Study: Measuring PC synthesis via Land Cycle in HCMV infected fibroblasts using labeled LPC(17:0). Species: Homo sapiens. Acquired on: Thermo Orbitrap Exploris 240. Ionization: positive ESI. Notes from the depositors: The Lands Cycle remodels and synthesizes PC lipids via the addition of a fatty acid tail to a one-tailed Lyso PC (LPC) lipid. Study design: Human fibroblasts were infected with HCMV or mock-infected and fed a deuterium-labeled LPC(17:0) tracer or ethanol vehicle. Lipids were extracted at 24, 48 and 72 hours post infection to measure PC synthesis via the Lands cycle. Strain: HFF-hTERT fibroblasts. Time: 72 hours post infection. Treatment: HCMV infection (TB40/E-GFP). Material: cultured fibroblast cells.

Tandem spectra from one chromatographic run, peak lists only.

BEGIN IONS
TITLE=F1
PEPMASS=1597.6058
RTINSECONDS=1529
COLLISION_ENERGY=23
848.152 96
698.453 89
601.089 83
515.247 77
332.888 83
318.825 93
301.213 99
282.594 86
242.616 78
202.066 100
171.286 70
154.674 80
END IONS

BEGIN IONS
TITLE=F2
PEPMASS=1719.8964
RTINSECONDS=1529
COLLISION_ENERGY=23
1478.749 81
821.174 75
820.074 80
780.466 73
692.583 74
487.717 83
479.892 87
445.370 100
379.996 73
237.599 81
186.822 88
184.529 74
175.506 77
END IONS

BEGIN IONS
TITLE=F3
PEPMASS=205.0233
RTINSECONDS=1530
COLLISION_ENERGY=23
205.023 100
202.066 14
141.901 9
129.160 9
118.949 9
94.024 10
91.063 10
90.976 9
88.978 14
59.890 10
END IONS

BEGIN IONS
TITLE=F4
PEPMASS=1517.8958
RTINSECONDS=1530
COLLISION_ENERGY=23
845.040 100
699.561 90
686.331 90
654.757 91
467.467 87
372.792 95
339.478 96
290.136 84
189.196 88
END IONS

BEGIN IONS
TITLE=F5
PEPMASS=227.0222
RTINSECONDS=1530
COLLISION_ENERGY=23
223.959 53
202.066 100
99.938 44
50.051 49
END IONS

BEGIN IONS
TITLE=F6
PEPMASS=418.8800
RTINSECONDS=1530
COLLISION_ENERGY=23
392.939 79
371.119 100
356.392 91
302.897 76
198.071 87
135.131 75
96.960 87
89.982 95
78.103 72
END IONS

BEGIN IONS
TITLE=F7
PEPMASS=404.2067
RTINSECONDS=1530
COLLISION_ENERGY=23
372.741 100
189.136 76
184.190 84
54.025 67
52.895 69
END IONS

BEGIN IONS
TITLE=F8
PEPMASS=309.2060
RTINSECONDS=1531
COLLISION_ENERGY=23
164.055 98
142.840 93
120.845 97
113.909 93
50.999 100
END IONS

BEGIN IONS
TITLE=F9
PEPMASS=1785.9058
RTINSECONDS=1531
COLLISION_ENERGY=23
1772.702 100
1631.024 82
1261.109 72
1084.484 71
649.589 84
484.911 68
464.009 73
447.414 69
308.598 74
303.961 79
275.651 66
162.700 66
END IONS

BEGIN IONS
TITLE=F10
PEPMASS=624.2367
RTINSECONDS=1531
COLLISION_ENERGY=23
506.237 93
296.353 91
260.291 95
127.133 97
111.146 100
68.954 90
END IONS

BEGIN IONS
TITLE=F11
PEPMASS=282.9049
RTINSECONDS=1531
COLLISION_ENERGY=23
204.830 82
129.388 91
116.304 95
110.511 100
108.168 80
104.090 83
70.252 87
60.469 81
59.270 82
59.216 76
57.864 76
END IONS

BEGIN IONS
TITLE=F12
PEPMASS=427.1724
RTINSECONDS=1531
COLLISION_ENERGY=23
427.173 100
267.939 19
246.254 17
230.114 18
157.975 17
105.849 17
END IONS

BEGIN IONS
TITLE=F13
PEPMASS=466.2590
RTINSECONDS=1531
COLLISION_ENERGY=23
148.583 91
110.908 79
107.817 72
90.899 77
78.496 81
74.117 83
57.705 76
54.412 100
53.675 76
51.933 78
END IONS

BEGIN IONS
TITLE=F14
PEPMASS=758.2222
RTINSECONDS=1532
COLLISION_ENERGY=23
758.217 7
723.555 5
503.108 58
441.998 5
437.848 5
429.089 66
415.037 29
359.028 37
355.070 43
344.998 5
341.017 6
299.062 100
295.104 8
281.051 27
239.095 24
225.043 15
221.084 13
167.055 11
160.832 5
149.045 9
102.076 5
80.948 7
END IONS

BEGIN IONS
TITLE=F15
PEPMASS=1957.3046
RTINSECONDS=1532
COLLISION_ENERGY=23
1757.114 100
1149.256 88
602.906 82
562.943 78
325.580 77
166.974 81
END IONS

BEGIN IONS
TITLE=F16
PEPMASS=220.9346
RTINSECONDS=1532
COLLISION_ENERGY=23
90.977 100
88.978 22
END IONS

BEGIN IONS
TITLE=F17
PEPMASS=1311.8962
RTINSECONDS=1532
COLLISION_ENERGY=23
910.565 100
816.667 83
337.952 84
206.247 79
170.875 79
146.951 86
END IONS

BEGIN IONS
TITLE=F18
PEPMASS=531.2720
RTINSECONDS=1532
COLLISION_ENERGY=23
531.273 100
464.879 26
427.932 27
375.261 28
110.010 26
END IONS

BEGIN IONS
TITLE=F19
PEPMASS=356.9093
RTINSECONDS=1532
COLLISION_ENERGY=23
311.326 53
149.136 46
99.138 51
73.047 100
51.998 58
END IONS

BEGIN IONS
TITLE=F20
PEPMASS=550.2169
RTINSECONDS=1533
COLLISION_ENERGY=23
495.533 83
339.686 83
273.750 100
141.938 75
END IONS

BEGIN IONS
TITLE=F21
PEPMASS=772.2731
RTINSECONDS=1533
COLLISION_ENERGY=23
674.738 100
299.910 92
244.081 89
221.163 85
197.194 92
128.873 88
END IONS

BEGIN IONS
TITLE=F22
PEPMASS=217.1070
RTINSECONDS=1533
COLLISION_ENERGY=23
217.106 100
173.081 26
155.070 23
END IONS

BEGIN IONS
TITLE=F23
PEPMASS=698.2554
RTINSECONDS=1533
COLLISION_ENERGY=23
550.430 76
518.879 88
221.085 100
145.820 90
96.934 79
END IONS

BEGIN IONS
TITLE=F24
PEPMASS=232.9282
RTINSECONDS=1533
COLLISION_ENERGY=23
164.714 78
111.231 64
88.978 100
82.419 61
74.764 75
54.522 64
53.212 63
51.600 61
END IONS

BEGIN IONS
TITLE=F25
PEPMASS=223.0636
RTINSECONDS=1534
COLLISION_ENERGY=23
223.063 100
171.597 15
161.354 15
150.222 16
114.750 18
104.705 15
96.149 13
85.221 13
78.689 14
73.447 16
66.342 16
52.006 17
END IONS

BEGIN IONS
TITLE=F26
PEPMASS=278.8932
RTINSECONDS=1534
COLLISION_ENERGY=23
187.167 95
102.977 100
64.022 91
END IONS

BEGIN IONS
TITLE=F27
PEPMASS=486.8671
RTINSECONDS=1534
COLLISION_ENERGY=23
321.811 92
207.387 88
132.575 86
97.021 82
95.679 81
93.785 77
89.292 100
85.356 82
80.554 88
END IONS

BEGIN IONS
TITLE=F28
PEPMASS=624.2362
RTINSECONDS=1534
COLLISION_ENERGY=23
487.444 96
310.132 85
182.038 100
154.113 89
122.990 90
103.949 87
88.978 80
END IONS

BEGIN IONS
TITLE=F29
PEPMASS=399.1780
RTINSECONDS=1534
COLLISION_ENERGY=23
399.178 100
392.841 2
343.702 2
234.101 2
193.992 2
162.847 2
107.979 2
END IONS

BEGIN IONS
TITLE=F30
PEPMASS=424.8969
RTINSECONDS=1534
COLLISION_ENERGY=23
284.183 100
216.752 87
61.993 99
53.905 96
END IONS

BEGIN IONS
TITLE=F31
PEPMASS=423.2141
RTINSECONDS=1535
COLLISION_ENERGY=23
423.214 100
353.951 8
80.876 8
51.998 7
END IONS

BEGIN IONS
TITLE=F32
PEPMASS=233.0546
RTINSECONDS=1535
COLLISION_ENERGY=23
233.054 100
120.944 17
END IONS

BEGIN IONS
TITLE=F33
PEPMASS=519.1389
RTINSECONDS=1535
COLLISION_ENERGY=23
477.204 81
415.036 87
357.402 75
340.321 90
314.830 82
299.061 100
298.900 91
71.054 75
END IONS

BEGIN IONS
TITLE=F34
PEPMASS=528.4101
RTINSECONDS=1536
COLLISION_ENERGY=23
459.886 91
277.844 87
178.163 92
94.068 100
END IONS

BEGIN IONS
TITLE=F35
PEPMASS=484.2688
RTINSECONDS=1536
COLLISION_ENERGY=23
484.275 100
144.943 51
110.118 45
73.024 42
52.051 43
END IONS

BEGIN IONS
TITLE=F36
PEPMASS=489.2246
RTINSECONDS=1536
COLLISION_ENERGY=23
489.225 100
356.717 7
167.108 6
102.853 7
END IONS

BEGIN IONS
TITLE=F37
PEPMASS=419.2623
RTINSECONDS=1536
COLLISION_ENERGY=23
367.041 60
165.958 67
148.023 62
129.072 75
88.978 100
END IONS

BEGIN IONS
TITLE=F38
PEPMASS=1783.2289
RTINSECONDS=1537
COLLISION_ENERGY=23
1011.564 89
535.589 83
474.932 100
416.577 83
308.367 84
251.887 74
166.930 91
END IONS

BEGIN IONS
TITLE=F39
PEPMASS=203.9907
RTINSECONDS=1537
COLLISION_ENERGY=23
203.991 100
91.111 23
85.078 17
74.974 22
61.979 17
END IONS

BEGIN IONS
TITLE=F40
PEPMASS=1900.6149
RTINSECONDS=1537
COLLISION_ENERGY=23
1407.799 92
1381.548 80
391.920 81
379.005 81
190.569 81
183.909 83
163.925 100
153.013 85
END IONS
